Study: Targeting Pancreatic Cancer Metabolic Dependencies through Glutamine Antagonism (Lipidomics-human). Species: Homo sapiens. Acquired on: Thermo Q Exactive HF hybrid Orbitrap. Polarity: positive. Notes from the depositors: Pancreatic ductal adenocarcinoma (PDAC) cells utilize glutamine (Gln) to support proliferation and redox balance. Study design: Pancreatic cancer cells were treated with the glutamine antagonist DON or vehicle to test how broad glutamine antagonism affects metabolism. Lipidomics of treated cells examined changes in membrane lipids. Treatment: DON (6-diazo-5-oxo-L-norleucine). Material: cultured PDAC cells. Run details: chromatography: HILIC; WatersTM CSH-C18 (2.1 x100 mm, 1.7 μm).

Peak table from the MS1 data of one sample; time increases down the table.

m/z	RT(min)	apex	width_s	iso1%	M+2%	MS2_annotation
167.084	6.92	2.5e5	16	10	-
121.078	6.92	2.3e5	15	-	-
121.463	6.92	2.2e5	7	-	-
120.104	6.95	7.1e5	4	-	-
362.085	6.97	4.2e5	18	15	-
171.113	7.01	1.4e6	358	-	-	C8H15N2O2+
213.098	7.01	9.7e5	41	-	-
166.049	7.01	5.1e5	10	-	-
214.091	7.01	5.1e5	158	-	-
120.105	7.01	5.0e5	14	-	-
250.051	7.01	4.5e5	40	-	-
120.058	7.03	3.1e5	6	-	-
137.046	7.03	2.5e5	15	-	-
104.071	7.12	8.3e5	256	-	-
112.051	7.12	4.9e5	20	-	-
139.098	7.16	6.0e5	15	3	-
128.954	7.16	3.1e5	12	-	-
132.129	7.32	8.8e5	10	-	-
190.107	7.32	2.2e5	233	-	-
132.074	7.34	5.7e5	10	-	-
86.111	7.41	3.8e5	10	-	-
134.106	7.41	2.7e5	16	-	-
259.103	7.41	2.1e5	17	-	-
133.105	7.43	5.1e6	17	2	-
126.078	7.43	7.4e5	17	2	-
132.075	7.43	6.4e5	7	9	-
139.119	7.45	1.3e7	17	0	-
86.083	7.45	3.6e5	16	6	-
132.075	7.47	8.2e5	7	7	2
209.092	7.47	2.5e5	17	10	-
132.130	7.49	6.5e5	9	-	-
138.116	7.49	3.8e5	17	-	-
124.087	7.49	3.1e5	21	-	-
156.077	7.51	2.4e6	18	4	-
204.070	7.54	3.2e5	6	-	-
84.045	7.56	7.9e5	18	4	-
130.050	7.58	4.7e6	16	4	-
85.029	7.58	3.9e5	15	4	-
204.123	7.60	3.7e7	18	10	-
213.098	7.60	8.8e5	116	-	-
291.070	7.64	2.2e5	14	11	-
137.046	7.66	3.8e5	14	-	-
162.076	7.66	3.5e5	13	-	-
204.175	7.68	2.9e5	9	10	-
112.051	7.73	1.7e6	15	3	-
86.111	7.73	2.8e5	5	-	-
86.111	7.75	3.7e5	14	-	-
280.150	7.75	2.4e5	24	-	-
86.083	7.79	5.0e5	6	7	-
103.051	7.81	6.1e5	17	-	-
138.116	7.83	3.3e5	16	-	-
176.066	7.83	3.2e5	18	-	-
235.092	7.83	3.1e5	17	9	-
132.102	7.85	7.4e7	17	7	-
86.097	7.85	4.0e7	17	0	-
139.119	7.85	1.3e7	17	0	-
92.111	7.85	8.0e6	16	0	-
257.074	7.85	3.7e6	18	6	1
87.100	7.85	2.5e6	17	2	-
273.048	7.85	9.6e5	18	6	6
366.187	7.85	7.1e5	14	15	-
69.071	7.85	6.7e5	16	3	-
118.087	7.87	1.5e7	16	4	-
132.129	7.90	7.9e5	7	7	-
132.075	7.92	6.6e5	9	-	-
86.083	7.92	4.6e5	9	-	-
86.112	7.92	4.1e5	14	-	-
187.071	7.92	3.4e5	16	-	-
89.080	7.94	7.8e5	15	4	-
132.075	7.94	7.1e5	16	-	-
88.076	7.96	1.6e7	16	0	-
148.061	8.01	5.3e5	15	4	-
106.050	8.01	3.0e5	15	-	-
150.091	8.03	3.5e5	6	-	-
198.197	8.06	1.3e6	38	-	-	C11H24N3+
102.055	8.08	6.6e5	15	4	-
87.027	8.08	4.4e5	14	-	-
150.026	8.08	4.1e5	9	6	5
150.058	8.11	4.0e7	16	6	5
156.072	8.11	2.0e7	15	0	4
133.032	8.11	1.7e7	16	5	4
138.049	8.11	7.6e6	15	17	3
104.053	8.11	4.2e6	16	3	3
234.077	8.11	1.8e6	27	-	-
155.069	8.11	8.5e5	14	-	-
250.051	8.11	3.9e5	26	7	6
107.066	8.11	3.3e5	12	-	-
137.045	8.11	2.2e5	15	-	-
91.040	8.11	2.1e5	15	-	-
194.022	8.11	2.1e5	16	-	-
109.064	8.13	2.0e6	15	-	-
227.079	8.13	1.4e6	15	8	-
146.060	8.15	8.7e5	16	6	-
156.108	8.15	2.2e5	14	-	-
188.071	8.17	1.5e7	17	12	-
205.097	8.17	9.5e6	19	11	-	Tryptophan, C11H12N2O2 [M+H]+
159.092	8.17	4.6e5	18	-	-
150.026	8.17	3.3e5	8	5	-
118.065	8.20	4.3e5	18	-	-
144.081	8.20	4.0e5	16	-	-
132.081	8.20	2.8e5	19	7	-
249.061	8.20	2.6e5	18	11	-
157.061	8.30	1.6e6	16	5	-
111.056	8.30	2.5e5	18	-	-
173.042	8.35	2.5e5	16	-	-
194.048	8.37	2.1e5	23	-	-
266.075	8.40	1.7e6	17	6	-
197.060	8.40	3.9e5	45	-	-
124.087	8.40	3.1e5	85	-	-
258.120	8.40	2.5e5	15	7	-
112.051	8.42	6.2e6	18	4	-
244.093	8.42	1.7e6	17	5	-
120.081	8.44	3.2e5	6	-	-
144.066	8.51	8.9e6	15	6	-
116.071	8.51	1.6e6	15	4	-
172.072	8.51	2.8e5	14	5	-
80.050	8.51	2.1e5	14	-	-
98.061	8.53	5.7e6	15	6	-
128.954	8.53	4.3e5	24	-	-
74.097	8.76	1.2e6	118	3	-
279.056	8.76	2.2e5	19	-	-
280.150	8.79	1.0e7	15	10	1
256.999	8.79	3.9e5	19	-	-
86.024	8.81	1.4e6	16	3	-
252.119	8.81	3.2e5	15	10	-
103.051	8.83	1.0e7	16	3	-
235.092	8.83	6.7e6	17	7	1	C8H15N2O6+
273.048	8.83	6.4e6	24	6	5
217.082	8.83	2.2e6	15	5	-	C8H13N2O5+
75.056	8.83	1.3e6	16	2	-
130.086	8.83	2.9e5	14	-	-
491.159	8.83	2.7e5	15	14	-
118.109	8.83	2.3e5	5	-	-
339.066	8.83	2.2e5	16	-	-
338.155	8.83	2.1e5	16	-	-
257.074	8.86	4.8e7	22	9	1
118.110	8.88	3.6e5	8	-	-
118.063	8.90	4.5e5	8	-	-
72.070	8.90	2.4e5	6	-	-
468.162	8.90	2.3e5	22	18	-
352.171	8.92	6.3e6	13	10	1
358.185	8.92	5.6e5	13	7	-
254.066	8.92	2.1e5	10	18	-
118.063	8.94	6.4e5	9	6	-
118.110	8.94	4.4e5	6	-	-
72.071	8.94	3.3e5	5	5	-
73.085	8.96	9.7e5	14	-	-
118.087	8.98	5.2e7	15	6	-	C5H12NO2+
72.082	8.98	2.1e7	15	0	-
124.100	8.98	8.1e6	15	-	-
77.092	8.98	3.7e6	15	-	-
116.093	9.09	7.5e5	5	-	-
116.048	9.09	7.5e5	5	-	-
118.109	9.09	2.7e5	8	10	-
130.159	9.13	3.1e6	31	5	-
116.093	9.16	1.8e6	8	7	-
70.055	9.16	2.3e5	5	-	-
122.060	9.20	6.7e5	7	-	-
121.081	9.22	1.3e6	16	-	-
117.068	9.22	5.8e5	16	6	-
198.089	9.22	5.3e5	16	6	-
138.053	9.22	3.5e5	13	-	-
116.071	9.25	2.0e8	18	7	-
122.085	9.25	5.2e7	17	0	-
70.066	9.25	1.6e7	17	5	-
75.076	9.25	3.6e6	17	-	-
121.088	9.25	2.8e5	16	15	-
160.035	9.25	2.8e5	13	7	-
121.466	9.25	2.1e5	8	-	-
153.041	9.27	2.1e5	19	-	-
122.109	9.29	6.0e5	12	-	-
241.154	9.29	2.2e5	13	10	-
121.467	9.29	2.1e5	16	-	-
116.094	9.42	6.9e5	6	-	-
182.038	9.42	2.6e5	7	-	-
182.127	9.42	2.5e5	11	-	-
123.044	9.47	5.6e6	16	6	-
119.049	9.47	3.4e6	16	6	-
91.055	9.47	2.1e6	16	5	-
118.065	9.47	8.9e5	14	4	2
250.051	9.47	6.3e5	22	6	5
182.037	9.47	3.8e5	6	9	-
182.081	9.50	3.6e7	16	10	-	C9H12NO3+
136.076	9.50	1.3e7	16	8	-	C8H10NO+
165.055	9.50	1.1e7	16	9	-
192.108	9.50	9.1e6	14	-	-
234.077	9.50	2.9e6	17	4	6
147.044	9.50	2.9e6	14	6	-
145.100	9.50	2.6e6	14	-	-
95.050	9.50	1.1e6	14	4	-
130.068	9.50	9.1e5	14	-	-
226.045	9.50	6.6e5	15	7	-
194.045	9.50	5.5e5	7	6	-
156.074	9.50	3.6e5	14	-	-
121.065	9.50	3.4e5	14	-	-
98.078	9.50	2.4e5	12	-	-
174.085	9.53	2.3e6	14	-	-
204.063	9.53	8.6e5	13	7	-
127.076	9.53	4.7e5	14	-	-
191.105	9.53	4.6e5	13	-	-
